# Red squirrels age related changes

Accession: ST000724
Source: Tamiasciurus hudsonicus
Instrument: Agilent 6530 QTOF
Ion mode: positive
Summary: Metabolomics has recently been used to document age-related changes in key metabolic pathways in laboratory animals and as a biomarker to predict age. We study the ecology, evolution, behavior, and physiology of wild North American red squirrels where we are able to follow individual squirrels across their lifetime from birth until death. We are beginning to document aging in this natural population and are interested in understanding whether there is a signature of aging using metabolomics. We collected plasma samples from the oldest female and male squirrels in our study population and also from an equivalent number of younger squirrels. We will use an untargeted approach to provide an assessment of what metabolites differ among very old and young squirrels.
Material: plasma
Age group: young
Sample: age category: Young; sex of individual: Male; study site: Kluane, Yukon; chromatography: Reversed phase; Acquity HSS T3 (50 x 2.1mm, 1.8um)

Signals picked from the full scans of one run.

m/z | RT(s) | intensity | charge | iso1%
907.771 | 1693 | 1.5e4 | - | -
646.611 | 1694 | 1.1e4 | 1 | 48
624.628 | 1694 | 3.6e3 | 1 | 47
633.508 | 1699 | 1.2e4 | 1 | 42
856.683 | 1699 | 4.9e3 | 1 | 57
593.449 | 1702 | 5.7e3 | 1 | 38
668.651 | 1702 | 6.8e3 | - | -
751.585 | 1702 | 6.6e3 | 1 | 57
669.645 | 1703 | 3.5e3 | - | -
908.775 | 1704 | 9.0e3 | - | -
936.734 | 1706 | 3.2e3 | - | -
593.949 | 1707 | 4.3e3 | - | -
605.549 | 1708 | 3.0e3 | 1 | 45
847.587 | 1710 | 4.2e3 | 1 | 57
636.630 | 1710 | 1.4e4 | 1 | 49
618.618 | 1711 | 8.2e3 | 1 | 49
949.711 | 1714 | 6.8e3 | 1 | 67
844.679 | 1714 | 4.0e3 | 1 | 62
931.743 | 1715 | 2.8e3 | - | -
687.566 | 1716 | 5.5e3 | 1 | 57
881.757 | 1718 | 1.7e4 | - | -
715.533 | 1718 | 3.1e3 | 1 | 61
759.564 | 1719 | 5.0e3 | 1 | 59
829.674 | 1719 | 2.6e3 | 1 | 55
717.546 | 1721 | 5.9e3 | 1 | 54
719.557 | 1721 | 2.8e3 | - | -
701.550 | 1722 | 1.1e4 | 1 | 57
659.528 | 1726 | 6.1e3 | 1 | 47
575.461 | 1726 | 5.8e3 | 1 | 40
967.745 | 1726 | 3.0e3 | 1 | 66
737.595 | 1726 | 2.7e3 | 1 | 36
735.590 | 1728 | 1.5e4 | 1 | 53
622.973 | 1728 | 2.9e3 | - | -
671.561 | 1729 | 1.4e4 | 1 | 48
743.563 | 1730 | 4.5e3 | - | -
882.760 | 1731 | 9.7e3 | - | -
904.773 | 1733 | 3.0e3 | - | -
673.588 | 1733 | 7.2e3 | 1 | 51
622.471 | 1734 | 4.1e3 | - | -
830.701 | 1736 | 2.7e3 | 1 | 47
829.700 | 1737 | 4.8e3 | 1 | 54
622.969 | 1737 | 3.1e3 | - | -
629.549 | 1737 | 2.7e3 | - | -
903.747 | 1740 | 4.1e3 | - | -
158.999 | 1742 | 3.4e3 | - | -
622.972 | 1743 | 2.6e3 | - | -
741.548 | 1744 | 3.2e3 | - | -
305.018 | 1744 | 2.7e3 | - | -
674.598 | 1745 | 2.6e3 | - | -
589.463 | 1746 | 2.6e3 | - | -
733.552 | 1747 | 3.1e3 | - | -
589.460 | 1747 | 2.6e3 | - | -
185.111 | 1748 | 2.7e3 | - | -
687.567 | 1748 | 2.7e3 | - | -
674.603 | 1750 | 3.0e3 | - | -
894.697 | 1751 | 2.7e3 | - | -
671.562 | 1752 | 8.8e3 | - | -
672.576 | 1752 | 3.8e3 | - | -
895.713 | 1752 | 3.2e3 | - | -
947.710 | 1753 | 3.7e3 | - | -
715.535 | 1754 | 3.7e3 | - | -
735.589 | 1754 | 1.2e4 | 1 | 49
182.973 | 1756 | 5.5e3 | - | -
717.546 | 1757 | 1.1e4 | 1 | 48
660.627 | 1757 | 5.6e3 | 1 | 51
687.569 | 1757 | 3.2e3 | 1 | 61
685.551 | 1758 | 6.3e3 | 1 | 46
921.752 | 1758 | 4.6e3 | - | -
909.767 | 1759 | 3.3e3 | 1 | 51
870.697 | 1760 | 1.0e4 | 1 | 55
892.685 | 1761 | 4.0e3 | - | -
733.552 | 1761 | 3.7e3 | - | -
925.717 | 1761 | 5.4e3 | 1 | 63
922.756 | 1762 | 3.0e3 | - | -
629.547 | 1764 | 2.9e3 | 1 | 40
305.018 | 1765 | 2.9e3 | - | -
670.570 | 1766 | 3.0e3 | - | -
665.551 | 1766 | 3.7e3 | - | -
158.997 | 1766 | 2.9e3 | - | -
613.460 | 1768 | 3.2e3 | 1 | 50
651.491 | 1772 | 3.1e3 | - | -
705.571 | 1773 | 3.7e3 | - | -
632.635 | 1776 | 9.2e3 | 1 | 48
698.606 | 1776 | 3.4e3 | 1 | 52
650.645 | 1776 | 1.7e4 | 1 | 52
695.695 | 1776 | 3.5e3 | 1 | 58
733.561 | 1781 | 2.9e3 | - | -
909.735 | 1782 | 4.8e3 | - | -
701.549 | 1783 | 1.3e4 | - | -
910.738 | 1784 | 3.1e3 | 1 | 50
702.553 | 1785 | 6.9e3 | - | -
185.111 | 1786 | 2.7e3 | - | -
742.551 | 1786 | 3.2e3 | - | -
741.546 | 1788 | 5.9e3 | - | -
953.733 | 1788 | 2.8e3 | - | -
305.019 | 1790 | 3.0e3 | - | -
672.607 | 1791 | 3.9e3 | - | -
